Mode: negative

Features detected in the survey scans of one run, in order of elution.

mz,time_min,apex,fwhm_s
173.869,12.45,1.1e1,13
200.860,12.45,7.1e0,5
197.861,12.45,6.7e0,4
172.831,12.46,2.8e1,5
136.894,12.46,1.5e1,6
381.246,12.46,8.1e0,4
160.843,12.46,2.5e1,20
168.838,12.47,1.8e1,3
114.932,12.47,1.0e1,5
206.825,12.47,7.1e0,5
486.275,12.48,1.3e1,3
153.870,12.48,1.0e1,3
100.930,12.49,3.3e1,5
174.869,12.50,1.2e1,3
125.872,12.51,1.6e1,9
174.832,12.52,1.2e1,5
117.929,12.52,2.6e1,15
102.949,12.52,1.7e1,15
200.861,12.54,9.1e0,3
113.923,12.54,6.6e0,6
165.863,12.55,4.1e0,5
162.844,12.56,1.8e1,4
206.976,12.56,1.2e1,3
135.903,12.56,6.1e0,4
344.858,12.56,4.1e0,4
170.836,12.57,3.0e1,7
465.321,12.57,8.1e0,6
187.979,12.57,6.1e0,6
137.011,12.59,2.7e1,5
162.980,12.59,8.1e0,3
183.025,12.59,7.1e0,5
815.510,12.63,1.6e1,5
313.173,12.63,7.1e0,3
129.871,12.63,5.1e0,4
125.930,12.64,1.5e1,7
265.150,12.64,8.8e0,3
178.978,12.65,1.1e1,4
142.949,12.66,4.1e0,5
125.875,12.67,2.0e1,9
168.835,12.67,1.9e1,6
118.925,12.68,1.4e1,5
144.917,12.68,1.1e1,9
113.928,12.70,5.1e0,6
127.871,12.71,1.7e1,5
160.839,12.73,2.0e1,5
195.812,12.73,1.7e1,4
199.806,12.74,1.0e1,5
101.926,12.74,6.1e0,5
127.875,12.74,1.5e1,7
206.971,12.74,1.5e1,7
293.174,12.75,1.0e1,5
518.946,12.75,7.0e0,3
209.831,12.75,3.0e0,5
137.011,12.76,2.5e1,4
145.930,12.76,6.9e0,4
128.928,12.77,5.6e0,4
114.936,12.78,1.6e1,9
187.989,12.78,6.1e0,6
206.833,12.78,4.1e0,4
117.926,12.79,2.9e1,16
405.265,12.79,1.6e1,3
136.895,12.79,1.7e1,2
173.870,12.79,7.1e0,4
172.830,12.80,2.0e1,8
164.836,12.81,1.1e1,3
114.940,12.82,1.4e1,5
250.139,12.82,6.1e0,5
135.894,12.83,6.1e0,5
815.491,12.84,1.3e1,6
125.934,12.85,1.0e1,5
309.180,12.86,1.5e1,5
161.867,12.87,1.0e1,6
134.991,12.87,9.1e0,3
174.825,12.87,8.4e0,4
180.865,12.87,7.1e0,3
123.898,12.87,3.0e0,5
125.876,12.88,1.5e1,7
165.858,12.89,4.4e0,7
172.834,12.90,3.3e1,4
101.931,12.91,1.2e1,6
199.806,12.91,1.1e1,4
118.994,12.91,9.1e0,7
128.932,12.91,7.1e0,7
184.866,12.91,6.1e0,6
163.859,12.91,5.2e0,4
123.898,12.91,3.0e0,5
263.169,12.93,1.5e1,7
183.016,12.94,1.2e1,8
195.815,12.95,2.2e1,8
136.893,12.95,2.0e1,3
114.938,12.95,1.4e1,4
741.440,12.95,5.1e0,4
143.983,12.95,5.1e0,5
119.907,12.95,4.1e0,5
160.839,12.96,1.7e1,4
118.927,12.96,1.0e1,8
308.753,12.96,8.5e0,5
170.834,12.96,2.9e1,26
168.834,12.96,1.8e1,6
138.869,12.96,3.0e0,5
127.876,12.98,1.0e1,5
118.904,12.98,7.8e0,7
816.488,12.99,1.1e1,3
406.258,12.99,4.1e0,5
125.926,13.00,1.4e1,3
101.928,13.01,1.1e1,5
178.979,13.01,9.4e0,5
138.869,13.01,3.0e0,5
172.831,13.02,2.2e1,5
112.985,13.02,1.4e1,7
713.197,13.02,6.1e0,5
163.872,13.03,8.6e0,4
125.877,13.04,1.6e1,4
144.921,13.05,1.1e1,8
293.183,13.05,9.1e0,3
401.802,13.06,6.1e0,6
160.838,13.07,1.8e1,7
118.994,13.07,6.1e0,6
198.864,13.07,5.1e0,5
172.832,13.08,2.6e1,8
162.984,13.09,1.1e1,6
137.009,13.11,3.0e1,32
518.952,13.11,8.1e0,3
206.974,13.12,1.2e1,5
265.152,13.12,6.1e0,7
122.892,13.12,6.1e0,4
213.862,13.13,4.1e0,4
112.979,13.14,9.1e0,4
183.015,13.14,8.5e0,8
160.847,13.15,1.7e1,8
199.853,13.16,2.6e1,5
144.919,13.16,1.3e1,8
127.874,13.18,7.2e0,8
118.996,13.18,5.1e0,8
405.270,13.19,2.4e1,7
168.840,13.19,1.6e1,6
103.922,13.19,6.1e0,3
141.868,13.19,4.1e0,9
199.857,13.20,1.6e1,5
206.969,13.21,8.1e0,3
518.971,13.22,9.1e0,9
208.830,13.22,8.1e0,5
172.835,13.23,2.1e1,4
118.925,13.23,8.5e0,4
102.949,13.23,1.4e1,5
174.870,13.23,1.0e1,5
425.272,13.23,5.1e0,5
101.929,13.24,1.0e1,4
486.283,13.25,2.4e1,5
210.828,13.25,1.2e1,4
134.989,13.25,8.1e0,6
168.834,13.26,2.1e1,6
142.944,13.26,5.1e0,4
1025.332,13.26,4.1e0,4
112.985,13.27,1.7e1,3
128.926,13.27,6.1e0,4
197.812,13.28,1.8e1,6
123.895,13.28,5.1e0,5
207.831,13.28,4.1e0,5
325.179,13.28,1.5e1,4
157.867,13.28,4.1e0,9
199.854,13.30,1.9e1,4
162.836,13.31,1.5e1,2
168.838,13.36,2.2e1,9
195.813,13.36,1.4e1,8
816.477,13.36,1.3e1,3
135.898,13.36,6.1e0,5
325.185,13.37,1.7e1,4
112.985,13.37,1.2e1,5
216.854,13.37,9.3e0,4
141.867,13.37,6.1e0,6
265.158,13.38,6.7e0,5
815.482,13.39,1.3e1,6
172.836,13.39,2.2e1,4
174.872,13.40,1.4e1,3
637.157,13.40,1.1e1,4
816.505,13.40,9.1e0,3
206.978,13.40,7.1e0,6
784.462,13.40,3.0e0,4
201.846,13.41,6.1e0,5
104.931,13.41,4.1e0,5
103.923,13.42,5.1e0,4
486.290,13.43,3.0e1,7
163.864,13.44,9.1e0,5
118.899,13.44,6.1e0,6
272.797,13.45,8.1e0,7
405.274,13.46,2.4e1,15
195.810,13.46,1.2e1,9
200.859,13.46,1.1e1,5
898.450,13.46,4.1e0,5
174.871,13.47,1.1e1,4
155.871,13.47,7.6e0,6
160.843,13.50,1.3e1,8
135.893,13.50,7.1e0,5
118.929,13.50,1.7e1,3
114.934,13.50,1.5e1,6
120.909,13.51,5.1e0,8
713.182,13.52,1.0e1,7
184.862,13.52,5.3e0,4
164.834,13.52,5.1e0,4
